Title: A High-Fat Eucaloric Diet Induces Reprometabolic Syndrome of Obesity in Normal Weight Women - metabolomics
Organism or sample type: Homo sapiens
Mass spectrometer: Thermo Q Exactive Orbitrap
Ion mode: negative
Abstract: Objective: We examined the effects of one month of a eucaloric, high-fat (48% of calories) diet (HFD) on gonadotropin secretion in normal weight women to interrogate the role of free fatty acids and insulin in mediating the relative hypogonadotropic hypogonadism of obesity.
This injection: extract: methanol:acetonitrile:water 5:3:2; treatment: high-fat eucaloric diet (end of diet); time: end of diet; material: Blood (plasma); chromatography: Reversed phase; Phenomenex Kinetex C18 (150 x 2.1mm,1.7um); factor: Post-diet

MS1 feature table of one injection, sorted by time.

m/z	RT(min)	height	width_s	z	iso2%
668.923	1.49	9.4e4	3	-	-
600.935	1.49	9.1e4	5	-	-
546.963	1.49	8.7e4	6	-	-
126.995	1.49	8.4e4	4	-	-
480.991	1.49	7.2e4	5	-	-
736.911	1.49	6.2e4	4	-	-
750.926	1.49	5.8e4	4	-	-
804.899	1.49	4.7e4	3	-	-
698.935	1.49	4.2e4	4	-	-
126.993	1.49	3.6e4	5	-	-
684.919	1.49	3.5e4	4	-	-
794.952	1.49	3.4e4	3	-	-
534.962	1.49	2.9e4	4	-	-
626.911	1.49	2.8e4	4	-	-
490.936	1.49	2.6e4	4	-	-
544.953	1.49	2.4e4	6	-	-
572.939	1.49	2.3e4	3	-	-
640.926	1.49	2.2e4	4	-	-
380.946	1.49	2.2e4	5	-	-
624.895	1.49	1.9e4	2	-	-
530.936	1.49	1.6e4	2	-	-
304.927	1.49	1.6e4	3	-	-
396.972	1.49	8.9e4	7	-	-
464.960	1.49	8.8e4	6	-	-
818.913	1.49	3.5e4	4	-	-
312.959	1.49	3.0e4	8	-	-
326.975	1.49	2.9e4	12	-	-
318.943	1.49	2.3e4	4	-	-
780.938	1.49	2.2e4	3	-	-
141.010	1.50	1.4e5	4	-	-
116.971	1.50	3.7e4	10	-	-
196.992	1.50	1.8e4	4	-	-
209.999	1.50	1.7e4	2	-	-
141.008	1.51	5.4e4	5	-	-
832.929	1.51	4.4e4	4	-	-
281.073	1.51	1.8e4	5	-	-
900.914	1.51	1.5e4	2	-	-
576.973	1.52	3.2e5	6	1	-
331.000	1.52	2.7e5	10	1	-
658.977	1.52	2.4e5	7	1	-
644.961	1.52	1.6e5	6	1	-
442.002	1.52	1.3e5	8	1	-
413.003	1.52	1.2e5	9	-	-
740.981	1.52	8.3e4	5	1	-
726.966	1.52	7.9e4	4	-	-
614.950	1.52	7.8e4	5	-	-
682.938	1.52	7.6e4	5	-	-
509.989	1.52	7.1e4	8	-	-
628.966	1.52	6.7e4	7	-	-
764.941	1.52	6.3e4	4	-	-
591.993	1.52	6.1e4	7	-	-
712.950	1.52	5.9e4	5	-	-
778.957	1.52	5.3e4	3	-	-
822.984	1.52	4.8e4	5	-	-
846.944	1.52	4.3e4	4	-	-
642.981	1.52	4.0e4	7	-	-
476.965	1.52	3.9e4	9	-	-
792.972	1.52	3.8e4	5	-	-
860.960	1.52	3.8e4	3	-	-
346.984	1.52	3.8e4	9	-	-
808.968	1.52	3.1e4	5	-	-
490.981	1.52	3.1e4	8	-	-
328.985	1.52	3.0e4	6	-	-
562.993	1.52	3.0e4	5	-	-
492.991	1.52	2.9e4	7	-	-
558.968	1.52	2.6e4	5	-	-
534.905	1.52	2.5e4	4	-	-
928.946	1.52	2.4e4	4	-	-
394.962	1.52	2.3e4	7	-	-
291.024	1.52	2.2e4	3	-	-
250.965	1.52	1.9e4	6	-	-
65.666	1.52	1.8e4	4	-	-
696.954	1.52	6.0e4	6	-	-
410.988	1.52	5.9e4	7	-	-
724.985	1.52	3.3e4	5	-	-
574.994	1.52	3.0e4	5	-	-
408.978	1.52	2.1e4	7	-	-
295.089	1.52	1.6e4	2	-	-
263.013	1.53	2.1e5	10	-	-
141.011	1.53	2.0e5	2	-	-
100.998	1.53	6.8e4	2	-	-
478.975	1.53	5.8e4	9	-	-
141.029	1.53	4.1e4	4	-	-
140.997	1.53	3.3e4	6	-	-
874.975	1.53	2.4e4	4	-	-
215.010	1.53	2.0e4	3	-	-
151.061	1.53	2.0e4	7	-	-
107.035	1.53	1.9e4	4	-	-
942.962	1.53	1.7e4	3	-	-
67.029	1.53	1.7e4	3	-	-
167.056	1.53	1.5e4	3	-	-
590.989	1.54	4.1e5	7	-	-
181.009	1.54	4.1e5	11	-	-
605.005	1.54	3.6e5	6	1	-
672.993	1.54	2.6e5	6	-	-
141.021	1.54	2.2e5	10	-	-
113.980	1.54	1.3e5	12	-	-
345.983	1.54	1.2e5	10	-	-
754.996	1.54	8.4e4	6	-	-
112.988	1.54	7.2e4	13	-	-
307.028	1.54	5.7e4	6	-	-
560.979	1.54	5.4e4	8	-	-
710.969	1.54	4.8e4	6	-	-
715.039	1.54	4.4e4	6	-	-
109.985	1.54	4.0e4	16	-	-
67.986	1.54	3.3e4	12	-	-
85.039	1.54	2.5e4	4	-	-
108.005	1.54	2.2e4	7	-	-
158.938	1.54	2.1e4	2	-	-
277.987	1.54	1.7e4	5	-	-
687.008	1.54	2.2e5	6	1	-
538.021	1.54	1.1e5	6	1	-
769.011	1.54	8.5e4	6	-	-
620.024	1.54	5.8e4	6	-	-
904.984	1.54	2.5e4	3	-	-
185.017	1.55	3.6e4	7	-	-
552.036	1.55	5.2e4	6	-	-
211.008	1.55	3.6e4	9	-	-
133.051	1.55	2.5e4	45	-	-
836.999	1.56	4.0e4	5	-	-
633.036	1.56	1.2e5	5	1	-
126.996	1.56	1.0e5	7	-	-
852.972	1.56	3.5e4	5	-	-
866.988	1.56	3.1e4	5	-	-
661.940	1.56	2.7e4	2	-	-
851.014	1.56	2.5e4	5	-	-
757.958	1.56	1.8e4	5	-	-
551.033	1.57	2.9e5	6	-	-
619.020	1.57	2.7e5	6	-	-
306.027	1.57	2.6e5	7	-	-
374.014	1.57	2.2e5	7	-	-
701.024	1.57	1.4e5	6	1	-
210.007	1.57	1.4e5	10	-	-
770.969	1.57	9.3e4	5	-	-
293.012	1.57	7.6e4	8	-	-
784.985	1.57	7.4e4	4	-	-
278.996	1.57	5.8e4	9	-	-
673.996	1.57	5.6e4	6	-	-
127.006	1.57	5.2e4	10	-	-
783.027	1.57	4.6e4	6	-	-
607.966	1.57	4.1e4	7	-	-
838.957	1.57	3.9e4	6	-	-
731.013	1.57	3.8e4	5	-	-
689.969	1.57	3.8e4	5	-	-
576.952	1.57	3.2e4	5	-	-
726.941	1.57	2.7e4	2	-	-
572.984	1.57	2.2e4	5	-	-
504.996	1.57	2.2e4	5	-	-
171.048	1.57	2.0e4	4	-	-
157.487	1.57	1.9e4	2	-	-
67.224	1.57	1.7e4	5	-	-
209.999	1.58	2.0e4	3	-	-
470.033	1.58	8.1e4	6	1	-
113.992	1.58	4.1e4	9	-	-
511.947	1.58	2.7e4	6	-	-
131.070	1.58	1.5e4	4	-	-
620.979	1.59	3.5e5	5	1	9
524.960	1.59	3.4e5	5	1	-
485.004	1.59	3.3e5	5	1	7
606.963	1.59	2.8e5	5	-	-
292.011	1.59	2.7e5	9	-	-
634.994	1.59	2.6e5	5	1	10
143.020	1.59	2.4e5	9	1	-
224.023	1.59	2.0e5	8	1	-
592.947	1.59	1.9e5	5	-	-
702.982	1.59	1.8e5	6	1	11
100.998	1.59	1.8e5	2	-	-
688.966	1.59	1.8e5	6	-	-
567.007	1.59	1.5e5	5	1	13
716.998	1.59	1.2e5	5	1	-
674.951	1.59	1.2e5	7	1	-
649.010	1.59	1.0e5	5	-	-
389.989	1.59	9.2e4	5	-	-
704.941	1.59	8.3e4	4	-	-
582.981	1.59	6.6e4	5	-	-
375.015	1.59	6.4e4	6	-	-
390.982	1.59	6.0e4	5	-	-
756.955	1.59	5.8e4	6	-	-
322.995	1.59	5.0e4	5	-	-
732.972	1.59	4.9e4	4	-	-
227.101	1.59	4.8e4	7	-	-
404.998	1.59	3.9e4	5	-	-
562.936	1.59	3.9e4	8	-	-
442.992	1.59	3.6e4	5	-	-
728.923	1.59	3.5e4	9	-	-
664.984	1.59	3.3e4	5	-	-
799.001	1.59	3.1e4	6	-	-
608.963	1.59	2.9e4	7	-	-
76.003	1.59	2.8e4	9	-	-
295.089	1.59	2.6e4	2	-	-
794.930	1.59	2.4e4	5	-	-
570.964	1.59	2.3e4	4	-	-
574.942	1.59	1.8e4	2	-	-
122.035	1.59	1.6e5	5	-	-
127.995	1.59	1.3e5	10	-	-
322.001	1.59	6.4e4	5	-	-
82.002	1.59	5.8e4	9	-	-
360.990	1.59	5.7e4	5	-	-
443.961	1.59	5.7e4	5	-	-
786.944	1.59	4.5e4	5	-	-
